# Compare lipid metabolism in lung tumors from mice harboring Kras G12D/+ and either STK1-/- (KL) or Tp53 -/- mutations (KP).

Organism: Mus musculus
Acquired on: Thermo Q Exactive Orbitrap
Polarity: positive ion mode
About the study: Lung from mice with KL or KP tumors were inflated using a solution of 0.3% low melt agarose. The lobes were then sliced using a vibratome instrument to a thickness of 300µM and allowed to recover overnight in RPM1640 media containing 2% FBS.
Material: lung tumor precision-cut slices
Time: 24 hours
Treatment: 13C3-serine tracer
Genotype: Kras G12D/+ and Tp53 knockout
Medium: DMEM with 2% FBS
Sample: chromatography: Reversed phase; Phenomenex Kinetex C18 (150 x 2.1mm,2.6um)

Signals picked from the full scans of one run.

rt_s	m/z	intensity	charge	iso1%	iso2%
422	566.321	7.8e6	1	30	-
424	427.364	5.0e6	1	22	3
424	468.389	2.5e6	1	22	-
424	406.271	1.8e6	1	24	6
424	569.488	7.8e5	1	39	-
425	351.289	2.7e6	1	22	3
425	333.278	3.0e6	1	25	-
425	548.274	1.8e6	1	29	-
425	500.274	1.1e6	1	23	-
425	570.355	8.6e5	1	34	-
426	422.323	5.1e6	1	26	-
427	524.274	3.3e6	1	27	-
428	508.339	1.4e6	1	23	-
430	534.295	1.5e6	-	-	-
430	424.363	2.4e6	1	23	6
430	301.293	1.2e6	-	-	-
432	326.305	5.4e6	1	20	2
432	307.333	3.1e6	1	21	-
432	546.355	2.1e6	1	29	7
432	450.357	1.9e6	1	30	7
432	300.289	6.6e6	1	23	7
432	384.310	7.3e5	1	23	-
432	528.308	7.2e5	1	32	-
433	282.279	7.0e6	1	21	7
433	289.323	2.9e6	1	19	-
433	476.274	2.0e6	1	20	-
433	402.357	1.0e6	1	24	-
434	404.292	1.4e6	1	21	30
434	338.305	8.6e5	-	-	-
434	313.273	2.5e6	1	21	-
435	351.229	5.4e6	1	21	2
435	329.247	1.3e6	1	20	-
435	421.340	1.1e6	1	25	-
435	381.335	1.1e6	1	23	-
435	384.347	9.4e5	-	-	-
435	398.363	7.0e5	-	-	-
435	580.360	2.3e6	1	30	7
435	598.503	1.2e6	1	35	-
436	580.493	4.1e6	1	35	8
436	620.485	2.3e6	1	35	8
436	258.279	9.7e5	1	15	-
436	657.552	8.0e5	1	41	-
436	594.376	5.6e6	1	32	6
436	623.316	3.6e6	1	27	6
436	352.320	3.0e6	-	-	-
436	376.318	2.0e6	1	23	-
436	380.337	1.8e6	-	-	-
436	296.294	7.9e5	1	19	-
437	601.334	7.8e6	1	33	5
437	570.355	3.2e6	1	34	5
437	341.305	3.1e6	1	22	-
437	363.310	1.8e6	1	23	-
437	413.384	7.6e5	1	27	-
437	565.313	7.6e5	-	-	-
438	284.331	1.1e6	-	-	-
439	555.387	1.6e6	-	-	-
439	444.368	5.3e6	1	27	5
440	529.323	2.1e6	1	23	-
440	478.329	1.4e6	1	36	-
441	515.313	1.5e6	2	57	-
441	322.274	1.3e6	1	25	-
441	404.315	9.8e5	-	-	-
442	534.295	4.4e6	1	24	6
443	583.504	2.9e6	1	35	8
443	546.355	4.5e6	1	27	7
443	565.493	2.3e6	1	38	8
443	528.308	2.2e6	1	26	-
443	319.284	1.9e6	1	23	-
443	448.339	1.4e6	1	27	-
443	370.331	8.9e5	1	26	-
443	336.311	8.7e5	-	-	-
443	327.229	7.4e5	1	26	-
444	544.337	2.1e6	-	-	-
444	315.174	4.0e6	1	25	5
444	342.300	1.3e6	1	27	-
445	622.407	6.3e6	-	-	-
445	605.486	1.5e6	1	41	8
445	319.299	4.3e6	1	23	4
445	495.309	1.1e6	-	-	-
445	492.324	9.4e5	1	30	-
446	413.385	1.8e6	1	22	-
446	513.318	1.3e6	1	34	-
446	376.318	5.1e6	1	21	3
446	309.349	3.5e6	1	20	-
446	475.297	2.6e6	1	30	17
446	436.282	2.1e6	1	24	-
446	623.411	1.8e6	-	-	-
446	338.332	1.0e6	-	-	-
447	476.274	6.0e6	1	20	4
447	285.242	1.6e6	1	19	-
447	304.312	8.1e5	-	-	-
447	303.253	7.8e5	1	21	-
447	303.308	7.1e5	-	-	-
447	302.305	1.7e6	-	-	-
448	526.431	7.4e5	1	32	-
448	480.308	7.5e6	1	24	5
449	326.305	8.2e6	1	21	2
449	308.294	7.0e6	1	22	2
449	504.308	2.1e6	1	29	7
449	339.289	8.0e5	1	25	-
449	385.353	7.7e5	1	25	-
449	409.331	2.0e6	1	28	-
449	348.287	2.0e6	1	19	-
449	291.268	9.0e5	1	23	-
450	500.373	1.7e6	1	32	-
450	275.258	1.4e6	1	19	-
451	360.362	3.2e6	1	28	5
451	324.326	3.1e6	1	20	-
452	433.331	1.2e6	1	34	-
453	411.369	7.9e6	1	29	-
453	462.297	1.4e6	1	26	-
454	725.616	6.7e6	1	45	11
454	390.276	2.9e6	1	25	6
454	286.310	9.2e5	1	22	-
454	713.616	1.4e6	1	42	-
454	572.370	1.0e6	1	34	-
454	482.405	8.0e5	1	26	-
455	362.302	3.4e6	1	25	-
455	399.369	1.0e6	1	24	-
455	560.311	7.6e5	1	28	-
456	414.357	7.5e6	1	26	3
456	515.387	5.3e6	1	28	6
456	476.373	1.3e6	1	29	-
456	470.384	1.2e6	1	28	-
456	417.336	3.3e6	1	28	5
456	440.373	1.1e6	-	-	-
456	435.346	9.2e5	1	25	-
457	457.328	1.4e6	1	29	-
457	399.325	1.2e6	1	28	-
458	344.261	2.3e6	1	21	-
458	250.086	7.2e5	1	22	-
458	379.237	1.3e6	1	27	-
459	656.568	2.4e6	1	35	7
460	438.378	7.7e5	-	-	-
460	348.289	2.5e6	1	21	-
460	688.499	2.4e6	1	40	10
460	530.324	9.5e5	1	34	-
460	587.355	8.7e5	1	28	-
461	502.290	4.7e6	1	25	5
461	693.454	2.0e6	1	39	9
461	353.245	1.7e6	1	28	-
461	548.371	1.4e6	1	31	-
461	403.305	6.3e6	1	25	2
461	704.447	2.3e6	1	41	11
462	425.287	8.3e6	1	25	3
462	473.340	2.4e6	1	25	-
462	602.371	2.4e6	1	29	6
462	642.363	8.0e5	1	34	-
463	620.381	1.1e6	1	30	-
463	376.318	1.0e6	-	-	-
463	301.211	2.0e6	1	17	-
465	351.250	3.2e6	-	-	-
465	317.247	9.5e5	1	24	-
465	311.258	9.3e5	1	21	-
465	580.397	7.1e5	-	-	-
465	439.314	3.3e6	1	23	-
465	329.268	2.5e6	1	19	-
466	385.292	1.8e6	1	23	-
466	269.247	1.5e6	1	18	-
466	572.371	3.1e6	1	30	5
466	363.310	1.5e6	1	18	7
467	545.360	2.2e6	1	27	-
467	547.483	1.0e6	1	31	13
467	378.297	8.1e5	1	22	-
468	356.315	4.4e6	1	24	-
468	518.300	1.1e6	1	25	-
468	389.268	9.2e5	1	17	-
468	537.368	6.5e6	1	25	5
469	532.337	9.4e5	1	30	-
469	504.342	6.8e6	1	24	3
469	510.355	6.1e6	1	27	5
469	514.380	1.5e6	-	-	-
470	454.277	2.7e6	1	25	4
470	440.373	7.7e5	1	33	-
470	491.343	1.2e6	1	27	8
471	532.365	2.2e6	1	28	4
471	514.355	2.0e6	1	29	-
471	556.397	1.7e6	1	28	6
471	581.488	1.5e6	1	31	6
471	554.347	9.7e5	1	23	-
471	360.352	8.1e5	1	28	-
471	530.324	3.2e6	1	28	5
472	327.232	9.6e5	1	28	-
472	396.347	1.4e6	1	25	-
472	280.263	1.1e6	1	20	-
472	480.310	9.0e5	-	-	-
473	476.380	9.1e5	1	24	-
473	584.472	8.0e5	1	32	-
473	548.371	5.9e6	1	28	5
473	570.352	7.4e5	1	31	-
474	502.388	1.4e6	1	33	7
474	495.321	8.3e5	1	23	-
475	460.279	8.0e6	1	24	-
475	468.308	1.4e6	1	20	-
476	343.295	1.6e6	-	-	-
476	263.237	8.1e5	1	20	-
476	403.284	7.2e5	1	30	-
476	462.295	1.7e6	1	23	-
476	355.283	1.2e6	1	22	-
476	337.273	8.4e5	1	22	-
477	466.389	2.9e6	1	30	5
477	305.247	9.1e5	1	19	-
477	476.253	7.9e5	1	27	-
477	379.284	1.5e6	1	21	-
479	506.324	8.5e5	1	26	-
479	378.334	3.3e6	1	22	-
479	413.385	1.8e6	1	22	-
479	356.352	1.6e6	1	29	-
479	327.227	1.1e6	1	17	-
479	633.518	7.1e5	-	-	-
479	540.447	7.0e5	1	29	-
480	376.318	6.5e6	-	-	-
480	368.316	3.2e6	1	24	-
480	356.343	7.1e5	-	-	-
480	506.361	1.5e6	1	27	-
481	620.410	2.8e6	1	38	5
482	508.377	2.1e6	1	29	4
485	546.354	2.3e6	1	27	5
487	659.288	1.3e6	1	36	8
487	684.397	7.4e5	1	42	10
488	561.500	1.0e6	-	-	-
490	595.505	2.3e6	1	38	6
491	504.307	1.3e6	1	25	7
491	622.409	1.3e6	1	36	7
493	597.485	9.3e5	1	41	8
494	690.640	1.7e6	1	47	11
496	620.409	8.3e5	1	36	-
499	1047.734	1.8e6	1	55	20
499	562.326	1.2e6	1	28	9
499	707.665	5.5e6	1	49	11
501	733.606	8.7e5	1	47	11
502	715.583	8.5e5	1	43	9
504	633.481	9.7e5	1	36	-
504	963.641	6.1e6	1	53	19
504	504.306	4.6e6	1	29	7
504	611.499	2.1e6	1	36	7
504	985.623	1.9e6	1	54	21
505	680.450	1.3e6	1	34	9
505	504.405	1.2e6	1	38	8
505	526.288	7.3e5	-	-	-
505	523.325	2.0e6	1	27	5
508	683.544	8.0e5	1	43	8
510	550.387	2.1e6	1	31	5
511	716.532	7.6e5	1	39	10
514	543.419	2.4e6	1	30	5
516	678.471	1.3e6	1	39	9
524	563.515	1.6e6	1	42	7
524	603.508	1.2e6	1	37	10
524	928.737	1.0e6	1	56	20
524	852.705	8.9e5	1	51	17
524	925.726	8.2e5	1	61	26
525	527.478	1.7e6	1	33	6
526	530.358	1.5e6	1	27	-
526	530.420	7.2e5	1	38	-
527	565.400	2.9e6	1	28	5
528	538.387	1.4e6	1	27	4
528	628.194	9.8e5	1	54	33
528	542.412	7.6e5	-	-	-
528	576.402	8.3e5	1	32	6
529	510.392	4.9e6	1	30	4
533	501.371	2.5e6	1	33	5
533	523.353	9.4e5	1	27	4
534	931.651	8.7e5	1	48	-
537	851.647	9.1e5	1	53	-
538	629.509	4.9e6	1	41	9
538	595.503	1.5e6	1	33	8
538	611.498	1.3e6	1	55	-
539	587.475	3.0e6	1	36	8
546	925.521	1.2e6	1	48	14
549	655.585	3.0e6	1	44	9
551	760.515	1.4e6	1	44	12
551	755.560	2.1e6	1	43	8
551	738.533	1.2e6	1	48	11
553	1123.851	9.2e5	1	77	29
555	532.435	1.4e6	1	37	10
555	775.655	9.6e5	1	15	31
556	552.402	2.5e6	1	30	6
557	601.491	2.6e6	1	34	10
557	635.496	1.4e6	1	36	10
558	595.504	8.8e5	1	43	12
558	790.558	1.1e6	1	50	15
560	862.625	9.9e5	1	55	24
560	948.330	1.7e6	1	42	15
564	657.235	2.1e6	1	26	6
564	905.477	9.6e5	2	91	-
564	628.433	1.1e6	1	36	9
564	578.418	9.9e5	1	32	7
565	598.431	8.2e5	1	38	7
566	695.629	1.3e6	1	45	11
566	775.617	1.1e6	1	46	-
569	772.548	1.0e6	1	52	8
570	635.497	1.6e6	1	39	8
571	595.504	2.9e6	1	39	7
571	788.543	9.7e5	1	53	-
572	753.635	1.3e6	1	46	11
572	702.213	1.0e6	1	57	39
576	592.460	7.1e5	1	36	-
577	925.520	1.6e6	1	47	-
580	928.735	1.2e6	-	-	-
581	604.433	2.7e6	1	35	7
583	925.725	9.3e5	-	-	-
584	671.644	3.7e6	1	47	10
585	562.386	8.5e5	1	35	7
587	748.548	4.0e6	1	44	8
590	606.476	3.3e6	1	37	6
590	803.543	1.6e6	1	51	15
590	581.525	7.2e5	1	36	-
592	744.517	7.2e5	1	47	-
594	924.782	4.3e6	1	31	7
594	788.544	7.8e5	1	39	-
595	923.780	7.7e6	-	-	-
595	920.770	6.5e6	1	65	25
598	597.520	1.2e6	1	39	9
599	576.465	8.7e5	1	32	-
600	927.535	1.6e6	1	52	17
601	606.448	1.3e6	1	35	8
602	512.197	3.6e6	1	22	5
602	1686.891	1.0e6	1	88	44
602	1664.909	8.0e5	1	85	45
602	860.313	2.9e6	1	35	10
602	832.958	2.9e6	2	87	-
602	827.708	1.5e6	1	51	-
603	1153.719	1.8e6	1	71	27
603	620.491	7.3e5	1	33	-
605	759.929	2.8e6	2	86	-
605	722.532	1.7e6	1	48	9
605	1518.851	1.9e6	1	84	42
606	862.624	5.2e6	1	51	19
606	1540.833	2.2e6	1	74	41
606	844.614	7.5e5	1	54	22
606	1065.703	1.6e6	1	65	30
607	580.433	3.8e6	1	32	6
607	774.564	2.0e6	1	50	10
607	747.658	7.8e5	1	52	15
608	521.456	3.1e6	1	40	6
610	694.501	6.1e6	1	41	9
610	776.231	1.2e6	1	68	40
610	853.707	1.0e6	1	38	13
610	761.638	9.4e5	1	50	13
610	739.656	8.0e5	1	53	14
610	645.626	7.2e5	1	44	-
611	849.693	1.5e6	1	55	-
611	538.386	1.3e6	1	29	-
611	902.719	8.2e5	1	57	22
611	852.703	2.0e6	-	-	-
611	775.490	1.1e6	-	-	-
611	899.709	9.6e5	-	-	-
611	566.441	9.2e5	1	37	-
611	1356.799	8.6e5	1	75	37
611	595.471	7.4e5	1	39	-
612	749.542	1.1e6	1	43	14
612	997.795	8.7e5	-	-	-
612	571.396	7.5e5	1	44	-
612	973.725	7.1e5	1	72	-
612	807.501	9.4e5	-	-	-
612	824.527	7.5e5	1	38	-
612	930.790	7.1e5	1	70	26
613	571.471	1.8e6	1	37	-
613	873.764	1.1e6	1	49	-
613	903.810	7.3e5	-	-	-
613	968.769	7.7e6	1	73	-
613	971.779	7.3e6	1	60	24
613	823.748	4.0e6	1	56	18
613	846.745	3.1e6	-	-	-
613	821.742	2.1e6	-	-	-
613	900.800	1.1e6	1	76	24
613	664.602	8.4e5	-	-	-
613	994.785	7.4e5	-	-	-
614	737.639	2.8e6	1	42	-
614	651.495	2.1e6	1	46	10
614	797.732	1.5e6	-	-	-
614	1169.714	1.4e6	1	61	31
614	735.624	1.3e6	1	41	-
614	947.779	9.9e5	1	57	-
614	871.757	9.1e5	1	32	-
614	930.847	8.0e5	1	74	27
614	620.491	7.7e5	-	-	-
614	649.660	6.1e6	1	42	9
614	646.540	3.1e6	1	45	10
614	722.532	1.9e6	1	43	-
614	1153.719	1.4e6	1	76	32
614	611.502	7.5e5	1	47	-
614	718.501	7.3e5	-	-	-
615	1156.738	1.1e6	1	60	24
615	632.464	2.2e6	1	35	-
615	757.606	8.8e5	1	59	-
616	759.621	3.2e6	1	55	8
616	564.401	1.3e6	1	34	-
616	747.535	7.0e5	-	-	-
616	743.626	1.1e6	1	51	-
616	674.477	8.6e5	-	-	-
616	647.512	7.9e5	-	-	-
618	741.466	1.2e6	1	34	-
619	547.471	7.1e6	1	44	6
619	736.512	2.2e6	-	-	-
619	817.559	8.1e5	1	40	-
619	814.559	7.6e5	-	-	-
620	831.495	5.8e6	1	47	13
620	889.498	4.2e6	1	54	23
620	796.548	1.5e6	1	51	-
